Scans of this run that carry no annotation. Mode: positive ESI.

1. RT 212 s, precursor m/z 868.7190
peak_mz: 350.022; 396.081; 397.073; 413.053; 414.053; 481.680; 576.143; 603.209; 722.350; 723.202; 723.460; 832.303; 850.362; 851.372
Intensity: 28; 100; 23; 32; 73; 23; 44; 22; 97; 25; 23; 23; 72; 44

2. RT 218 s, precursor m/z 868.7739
peak_mz: 396.141; 397.121; 398.178; 412.022; 414.163; 561.272; 706.366; 722.374; 723.389; 724.430; 724.604; 841.522; 848.901; 852.836
Intensity: 10; 8; 8; 14; 33; 10; 11; 100; 91; 31; 14; 10; 11; 8

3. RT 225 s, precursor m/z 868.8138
peak_mz: 369.023; 396.149; 414.089; 415.091; 704.460; 707.178; 722.380; 723.350; 723.565; 724.307; 725.434; 736.634; 850.505; 851.485
Intensity: 4; 8; 17; 12; 5; 4; 100; 58; 9; 18; 9; 5; 5; 5

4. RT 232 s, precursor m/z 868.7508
peak_mz: 382.007; 396.102; 414.128; 645.023; 722.412; 723.302; 723.537; 724.205; 724.469; 808.303; 844.979; 849.416; 850.366; 851.547
Intensity: 15; 15; 60; 9; 100; 82; 11; 12; 12; 9; 9; 17; 18; 14

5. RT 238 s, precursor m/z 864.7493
peak_mz: 392.299; 394.042; 410.119; 411.090; 412.091; 413.035; 687.397; 718.355; 718.580; 719.380; 720.390; 720.649; 721.361; 848.415
Intensity: 4; 5; 37; 15; 34; 5; 5; 100; 6; 91; 91; 5; 40; 15

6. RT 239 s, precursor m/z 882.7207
peak_mz: 412.147; 428.028; 678.924; 720.336; 736.308; 737.255; 738.351; 779.241; 839.459; 852.435; 864.324; 865.411; 866.467; 867.400
Intensity: 24; 17; 22; 34; 16; 20; 69; 15; 21; 17; 92; 38; 100; 19

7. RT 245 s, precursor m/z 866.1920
peak_mz: 394.178; 412.094; 413.106; 414.159; 719.284; 720.374; 721.390; 721.611; 722.362; 848.415; 849.329; 850.394; 864.439; 864.638
Intensity: 4; 16; 13; 6; 4; 100; 55; 7; 54; 14; 6; 6; 29; 4

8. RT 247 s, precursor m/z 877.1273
peak_mz: 389.976; 406.045; 422.070; 423.004; 424.068; 730.299; 730.569; 731.296; 731.476; 732.312; 733.318; 733.535; 858.244; 860.531
Intensity: 5; 6; 34; 11; 17; 62; 5; 41; 7; 100; 26; 5; 6; 13

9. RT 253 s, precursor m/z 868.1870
peak_mz: 414.228; 722.404; 723.377; 850.519; 850.765; 851.461; 852.460; 866.490
Intensity: 5; 23; 10; 100; 12; 54; 17; 26

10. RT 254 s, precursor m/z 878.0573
peak_mz: 406.064; 408.021; 424.070; 425.102; 586.232; 587.225; 588.236; 730.441; 732.368; 733.347; 734.340; 860.373; 861.436; 876.458
Intensity: 6; 9; 36; 9; 10; 10; 6; 5; 100; 68; 24; 17; 10; 20

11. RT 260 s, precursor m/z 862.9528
peak_mz: 372.075; 390.087; 391.042; 408.116; 409.103; 410.088; 698.289; 716.346; 717.352; 718.344; 719.352; 844.412; 845.418; 846.429
Intensity: 32; 25; 11; 62; 17; 17; 8; 100; 59; 28; 18; 69; 29; 11

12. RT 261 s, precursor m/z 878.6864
peak_mz: 319.928; 407.084; 408.178; 423.987; 424.273; 425.025; 732.324; 733.266; 734.343; 735.271; 850.432; 860.502; 861.350; 862.439
Intensity: 16; 12; 14; 24; 15; 12; 72; 23; 100; 20; 11; 39; 47; 44

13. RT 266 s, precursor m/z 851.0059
peak_mz: 396.153; 397.184; 398.109; 704.420; 704.666; 705.378; 706.394; 707.343
Intensity: 25; 17; 4; 96; 7; 100; 26; 4

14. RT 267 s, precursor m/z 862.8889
peak_mz: 390.137; 408.095; 409.168; 410.124; 716.411; 717.361; 718.405; 719.360; 860.707
Intensity: 5; 28; 15; 4; 100; 71; 32; 7; 7

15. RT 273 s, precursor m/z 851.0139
peak_mz: 396.130; 396.294; 397.145; 398.187; 559.339; 704.409; 705.412; 706.414; 707.427
Intensity: 25; 9; 10; 4; 3; 100; 89; 41; 8

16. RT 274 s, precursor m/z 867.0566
peak_mz: 394.183; 412.110; 413.156; 414.178; 720.409; 721.395; 721.602; 722.387; 723.398; 850.500; 851.493; 862.528; 864.581; 865.553
Intensity: 5; 33; 14; 18; 100; 62; 5; 80; 29; 15; 7; 4; 23; 19

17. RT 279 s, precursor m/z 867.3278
peak_mz: 414.146; 415.152; 576.267; 720.401; 721.462; 722.395; 722.685; 723.406; 850.497; 864.458
Intensity: 26; 4; 3; 7; 8; 100; 4; 52; 4; 4

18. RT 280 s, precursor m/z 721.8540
peak_mz: 412.155; 414.167; 415.135; 574.256; 575.279; 576.274; 577.270; 578.227; 704.367
Intensity: 5; 47; 12; 7; 3; 100; 34; 8; 4

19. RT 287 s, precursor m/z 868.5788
peak_mz: 378.198; 396.163; 398.156; 414.186; 415.136; 722.446; 723.425; 724.429; 850.525; 850.822; 851.454; 852.419; 864.466; 866.542
Intensity: 6; 6; 5; 15; 6; 46; 34; 10; 100; 6; 54; 13; 6; 31

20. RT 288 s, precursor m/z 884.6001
peak_mz: 368.156; 382.140; 396.135; 412.136; 414.123; 704.352; 705.344; 722.407; 852.486; 853.444; 866.465; 867.422; 868.442; 882.491
Intensity: 9; 13; 24; 10; 10; 31; 11; 12; 16; 11; 100; 49; 20; 24

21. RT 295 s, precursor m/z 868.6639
peak_mz: 380.169; 396.178; 414.196; 704.502; 706.438; 722.412; 723.474; 724.420; 850.542; 850.785; 851.439; 852.467; 866.478; 866.702
Intensity: 5; 4; 5; 3; 3; 16; 7; 3; 100; 14; 49; 17; 72; 9

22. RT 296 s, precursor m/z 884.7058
peak_mz: 380.207; 396.102; 397.145; 429.059; 704.356; 706.477; 722.401; 723.338; 852.418; 865.444; 866.445; 867.464; 868.444; 882.467
Intensity: 11; 31; 7; 11; 18; 8; 8; 7; 11; 30; 100; 56; 13; 24

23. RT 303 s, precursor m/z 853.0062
peak_mz: 380.063; 398.126; 399.176; 561.247; 706.422; 707.390; 708.359; 709.474; 850.583
Intensity: 4; 27; 18; 4; 100; 64; 23; 6; 3

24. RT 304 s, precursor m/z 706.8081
peak_mz: 398.155; 399.110; 400.305; 559.261; 560.291; 561.235; 562.346; 603.475; 705.219
Intensity: 54; 14; 3; 3; 100; 35; 10; 4; 3

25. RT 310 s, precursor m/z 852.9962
peak_mz: 398.153; 399.211; 706.430; 707.435; 708.440; 709.454; 850.640; 852.988
Intensity: 19; 11; 100; 75; 23; 4; 8; 3

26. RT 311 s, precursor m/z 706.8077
peak_mz: 380.200; 398.127; 399.175; 560.285; 561.248; 562.313; 704.351
Intensity: 7; 56; 13; 100; 43; 12; 6

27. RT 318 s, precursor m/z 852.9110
peak_mz: 398.190; 399.178; 706.413; 707.402; 708.387; 708.555; 709.367; 850.553
Intensity: 24; 12; 100; 68; 19; 5; 4; 16

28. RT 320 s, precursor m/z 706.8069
peak_mz: 380.214; 381.143; 398.137; 399.153; 560.272; 561.282; 562.261; 563.287
Intensity: 7; 4; 41; 15; 100; 35; 9; 3

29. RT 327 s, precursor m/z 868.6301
peak_mz: 380.180; 414.205; 722.422; 723.457; 808.468; 822.520; 836.489; 837.465; 838.468; 850.511; 851.466; 852.456; 866.521
Intensity: 5; 5; 20; 6; 3; 4; 88; 38; 11; 100; 56; 15; 13

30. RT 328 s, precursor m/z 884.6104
peak_mz: 396.157; 429.086; 707.432; 722.426; 738.366; 739.378; 852.382; 853.483; 855.406; 866.438; 867.425; 868.375; 868.557; 882.483
Intensity: 5; 5; 6; 6; 7; 8; 24; 9; 10; 59; 28; 5; 9; 100

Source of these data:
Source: Fungi
Mass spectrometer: amaZon X
Study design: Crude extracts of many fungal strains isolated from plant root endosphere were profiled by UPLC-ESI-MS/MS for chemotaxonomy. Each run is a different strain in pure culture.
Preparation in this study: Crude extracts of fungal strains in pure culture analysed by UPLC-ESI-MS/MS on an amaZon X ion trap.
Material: crude extract of pure fungal culture
Setting: root endosphere isolate
Method: UPLC-ESI-MS/MS, amaZon X
Project: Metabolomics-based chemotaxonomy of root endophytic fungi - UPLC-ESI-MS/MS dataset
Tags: Endophytes, Fungi
